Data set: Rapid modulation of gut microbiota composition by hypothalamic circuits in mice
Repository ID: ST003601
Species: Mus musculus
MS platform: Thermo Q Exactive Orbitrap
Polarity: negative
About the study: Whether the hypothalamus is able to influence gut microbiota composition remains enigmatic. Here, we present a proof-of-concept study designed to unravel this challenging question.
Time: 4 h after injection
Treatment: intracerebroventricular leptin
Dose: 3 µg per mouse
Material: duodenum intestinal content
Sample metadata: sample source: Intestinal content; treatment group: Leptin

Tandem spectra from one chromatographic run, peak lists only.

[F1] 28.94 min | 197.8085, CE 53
# top [>70%]
61.988, 162.841
# high [30-70%]
197.809, 91.990
# mid [10-30%]
71.934, 68.996

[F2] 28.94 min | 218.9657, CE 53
# top [>70%]
61.989, 68.996
# mid [10-30%]
91.991, 61.986, 50.992

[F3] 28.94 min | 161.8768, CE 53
# top [>70%]
143.866, 115.344, 97.718, 77.099, 143.306, 67.427, 58.119, 50.649
# high [30-70%]
53.157, 50.351

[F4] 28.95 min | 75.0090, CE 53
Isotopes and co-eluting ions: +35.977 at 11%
# top [>70%]
75.009
# mid [10-30%]
54.229, 65.521, 72.031

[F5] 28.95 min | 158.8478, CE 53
# top [>70%]
122.833, 77.291, 62.994, 86.125, 158.848, 132.459

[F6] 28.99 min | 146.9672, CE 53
# top [>70%]
61.988

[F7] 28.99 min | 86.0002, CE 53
# top [>70%]
86.000
# low [<10%]
75.965, 64.674, 63.346, 61.751, 54.466

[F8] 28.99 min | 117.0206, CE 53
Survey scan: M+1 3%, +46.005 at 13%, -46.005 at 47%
# top [>70%]
73.030
# high [30-70%]
99.927
# mid [10-30%]
117.021, 91.992, 51.965

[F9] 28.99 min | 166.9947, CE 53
# top [>70%]
68.996
# mid [10-30%]
127.539, 138.314, 85.025, 135.215, 55.122, 57.617

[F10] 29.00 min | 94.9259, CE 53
# top [>70%]
94.926, 91.993
# high [30-70%]
84.173, 81.280, 59.996, 51.293

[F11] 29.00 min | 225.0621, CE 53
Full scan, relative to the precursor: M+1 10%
# top [>70%]
100.433, 93.911, 194.443, 122.152, 91.992, 71.615, 59.729
# high [30-70%]
52.104, 64.390, 50.383

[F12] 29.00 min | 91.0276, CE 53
# top [>70%]
79.403, 88.788, 64.190, 73.360, 63.956, 61.378, 65.622, 56.568

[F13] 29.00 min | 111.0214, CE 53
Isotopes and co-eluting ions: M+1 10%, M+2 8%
# top [>70%]
111.021, 78.960
# high [30-70%]
91.991, 57.992, 50.046

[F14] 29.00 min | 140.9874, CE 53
# top [>70%]
91.990
# high [30-70%]
109.577, 93.111, 53.339, 57.317, 80.459, 56.444, 51.743, 56.715, 56.180

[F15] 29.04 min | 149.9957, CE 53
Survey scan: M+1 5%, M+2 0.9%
# top [>70%]
149.996
# high [30-70%]
106.006, 91.992
# mid [10-30%]
78.022, 100.885, 57.010

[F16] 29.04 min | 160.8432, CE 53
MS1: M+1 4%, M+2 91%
# top [>70%]
160.843
# low [<10%]
86.706, 128.798, 56.031, 53.428, 56.697, 54.243, 53.587

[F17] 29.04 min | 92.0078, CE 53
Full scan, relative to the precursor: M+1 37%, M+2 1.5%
# top [>70%]
63.829, 56.064

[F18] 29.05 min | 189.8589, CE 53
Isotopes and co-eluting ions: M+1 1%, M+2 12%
# top [>70%]
61.988
# high [30-70%]
143.867, 161.877
# low [<10%]
189.861, 152.091, 100.920

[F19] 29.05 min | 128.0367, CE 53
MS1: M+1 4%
# top [>70%]
128.037
# mid [10-30%]
91.989, 91.994
# low [<10%]
80.911

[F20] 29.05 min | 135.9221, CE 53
# top [>70%]
61.988
# mid [10-30%]
75.267
# low [<10%]
111.651, 64.718, 63.032, 133.252, 85.127, 90.806, 69.639

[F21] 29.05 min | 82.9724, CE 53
# top [>70%]
52.793

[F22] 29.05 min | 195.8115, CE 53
# top [>70%]
160.844
# high [30-70%]
91.990, 61.989
# mid [10-30%]
96.875

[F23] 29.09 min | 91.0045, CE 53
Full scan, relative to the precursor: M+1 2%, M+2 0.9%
# top [>70%]
68.573, 86.011, 68.077, 59.425, 81.743, 80.089

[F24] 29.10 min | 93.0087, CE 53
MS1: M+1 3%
# top [>70%]
93.010, 65.014
# high [30-70%]
65.999
# mid [10-30%]
66.958, 69.924

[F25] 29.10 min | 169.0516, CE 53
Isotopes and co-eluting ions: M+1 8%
# top [>70%]
91.991, 85.030
# high [30-70%]
122.952, 86.070, 83.014, 105.894, 55.029

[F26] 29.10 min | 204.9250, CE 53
# top [>70%]
61.988
# low [<10%]
89.906, 140.816, 142.838

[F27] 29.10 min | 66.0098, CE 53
# top [>70%]
66.010
# low [<10%]
57.292, 57.949

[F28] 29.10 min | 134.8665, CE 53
# top [>70%]
92.026, 134.867
# high [30-70%]
65.015
# mid [10-30%]
66.010
# low [<10%]
106.029

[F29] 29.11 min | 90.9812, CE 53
# top [>70%]
75.793, 66.569, 72.456, 51.566, 55.595

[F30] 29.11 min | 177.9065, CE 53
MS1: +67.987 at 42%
# top [>70%]
61.988
# high [30-70%]
91.990
# mid [10-30%]
151.189, 88.118

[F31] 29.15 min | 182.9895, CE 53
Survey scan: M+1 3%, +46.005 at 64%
# top [>70%]
68.996
# mid [10-30%]
112.987

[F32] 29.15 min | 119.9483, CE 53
# top [>70%]
61.988

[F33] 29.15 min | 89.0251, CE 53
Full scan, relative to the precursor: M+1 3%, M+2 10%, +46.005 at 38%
# top [>70%]
89.025
# low [<10%]
52.597, 52.936

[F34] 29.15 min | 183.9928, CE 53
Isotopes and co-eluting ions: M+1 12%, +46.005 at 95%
# top [>70%]
68.996
# high [30-70%]
69.999
# mid [10-30%]
113.990, 112.988
# low [<10%]
91.990, 182.175, 158.020, 133.032, 91.995, 57.901

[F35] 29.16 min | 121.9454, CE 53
# top [>70%]
61.988
# low [<10%]
53.911, 113.845, 63.993, 63.996

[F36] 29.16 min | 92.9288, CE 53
# top [>70%]
65.015, 92.929
# high [30-70%]
64.007, 65.999

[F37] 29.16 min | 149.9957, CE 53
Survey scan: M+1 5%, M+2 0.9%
# top [>70%]
91.994, 91.990, 109.562, 73.570, 61.117, 76.448, 56.960
# high [30-70%]
72.755, 74.710

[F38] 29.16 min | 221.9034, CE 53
# top [>70%]
91.992, 99.927
# high [30-70%]
144.311, 122.713, 165.421, 135.587, 127.772, 122.297, 56.230, 55.832

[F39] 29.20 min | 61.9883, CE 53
# top [>70%]
61.988

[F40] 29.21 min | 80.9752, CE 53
# top [>70%]
73.489, 63.161, 68.646, 56.462, 57.868

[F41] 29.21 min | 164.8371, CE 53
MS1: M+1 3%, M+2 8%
# top [>70%]
164.837
# high [30-70%]
61.988
# mid [10-30%]
153.991, 72.943

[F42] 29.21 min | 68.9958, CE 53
# top [>70%]
53.459

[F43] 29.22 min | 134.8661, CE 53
# top [>70%]
92.026, 134.867
# high [30-70%]
65.015
# mid [10-30%]
66.010, 108.950
# low [<10%]
111.016

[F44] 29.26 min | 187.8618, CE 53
# top [>70%]
61.988
# high [30-70%]
141.869, 159.880
# low [<10%]
187.863, 69.958, 63.903, 50.017

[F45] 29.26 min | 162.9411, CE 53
# top [>70%]
61.988
# low [<10%]
98.119, 90.014, 91.989, 142.819

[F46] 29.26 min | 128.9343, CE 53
# top [>70%]
84.944
# mid [10-30%]
69.992, 79.627, 65.364, 51.901

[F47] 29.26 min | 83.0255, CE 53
# top [>70%]
83.026
# mid [10-30%]
62.872, 69.400

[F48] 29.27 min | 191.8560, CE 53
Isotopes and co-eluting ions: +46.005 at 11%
# top [>70%]
61.988
# high [30-70%]
145.864, 163.874
# mid [10-30%]
91.991, 92.999

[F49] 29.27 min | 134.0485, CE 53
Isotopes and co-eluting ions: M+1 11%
# top [>70%]
134.049
# high [30-70%]
107.038
# mid [10-30%]
67.895, 51.001

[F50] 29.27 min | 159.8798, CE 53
# top [>70%]
61.988
# high [30-70%]
91.992, 141.869, 133.963

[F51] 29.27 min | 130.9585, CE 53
# top [>70%]
91.991, 55.618, 57.000, 104.401, 80.496

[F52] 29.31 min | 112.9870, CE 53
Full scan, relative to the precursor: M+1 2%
# top [>70%]
68.996
# low [<10%]
112.987

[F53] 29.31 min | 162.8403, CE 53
# top [>70%]
61.988
# high [30-70%]
162.841
# low [<10%]
91.991, 82.208, 76.803, 62.865, 104.487, 61.112, 58.875

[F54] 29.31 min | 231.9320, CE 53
# top [>70%]
61.988
# mid [10-30%]
99.927
# low [<10%]
91.991, 117.079, 156.808

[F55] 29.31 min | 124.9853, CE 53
# top [>70%]
61.988
# mid [10-30%]
96.961
# low [<10%]
91.992, 83.278, 65.819

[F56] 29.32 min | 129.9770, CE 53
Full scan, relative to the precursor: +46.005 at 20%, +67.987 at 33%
# top [>70%]
61.988
# low [<10%]
112.850, 60.722, 67.891, 60.188

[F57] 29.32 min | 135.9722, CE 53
# top [>70%]
61.988
# mid [10-30%]
135.972, 84.968
# low [<10%]
105.105

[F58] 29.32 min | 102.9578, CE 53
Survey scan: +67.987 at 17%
# top [>70%]
61.988
# high [30-70%]
90.405, 59.014, 77.186, 54.554

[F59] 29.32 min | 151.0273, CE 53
# top [>70%]
108.021, 91.989, 124.002, 126.351
# high [30-70%]
77.694, 137.789, 98.362, 77.860, 51.363, 87.287

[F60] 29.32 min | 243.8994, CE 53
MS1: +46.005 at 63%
# top [>70%]
61.988
# high [30-70%]
91.992
# mid [10-30%]
206.993, 181.134, 103.928, 87.054, 149.036, 67.039

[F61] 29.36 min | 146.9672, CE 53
# top [>70%]
61.988

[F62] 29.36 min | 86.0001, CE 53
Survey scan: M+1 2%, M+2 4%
# top [>70%]
86.000
# low [<10%]
77.163, 75.655, 60.493, 68.151, 76.758, 51.898, 71.437, 53.589

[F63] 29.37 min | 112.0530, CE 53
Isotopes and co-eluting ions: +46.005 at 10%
# top [>70%]
112.053
# high [30-70%]
91.990
# mid [10-30%]
91.059, 91.995

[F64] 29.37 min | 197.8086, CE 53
# top [>70%]
61.988, 162.840
# high [30-70%]
91.990, 138.157, 160.844

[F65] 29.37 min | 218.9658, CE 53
# top [>70%]
68.996
# high [30-70%]
61.988, 154.949
# mid [10-30%]
181.152, 144.148, 74.027

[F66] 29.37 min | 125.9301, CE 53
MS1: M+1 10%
# top [>70%]
125.930
# high [30-70%]
123.225, 83.302, 77.348, 109.985, 97.302, 79.634, 104.396, 70.251

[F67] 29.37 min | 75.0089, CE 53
# top [>70%]
75.009
# mid [10-30%]
50.038

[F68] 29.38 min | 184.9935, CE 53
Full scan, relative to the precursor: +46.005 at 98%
# top [>70%]
68.996
# mid [10-30%]
84.104, 53.066

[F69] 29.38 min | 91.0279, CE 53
# top [>70%]
69.872, 84.737, 52.059, 64.408, 63.268

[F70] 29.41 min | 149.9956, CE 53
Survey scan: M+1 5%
# top [>70%]
149.996
# high [30-70%]
106.006
# mid [10-30%]
110.649, 96.695, 59.600

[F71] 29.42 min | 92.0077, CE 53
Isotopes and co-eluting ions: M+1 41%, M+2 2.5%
# top [>70%]
77.886, 80.093, 52.840

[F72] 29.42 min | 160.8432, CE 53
# top [>70%]
160.843
# low [<10%]
91.992, 81.082, 58.995

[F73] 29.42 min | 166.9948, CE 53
# top [>70%]
68.996
# mid [10-30%]
145.557, 85.973, 61.031, 67.774, 70.270, 59.599

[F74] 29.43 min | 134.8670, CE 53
# top [>70%]
92.026, 134.867
# high [30-70%]
65.015
# mid [10-30%]
66.010, 120.064, 61.989, 98.976
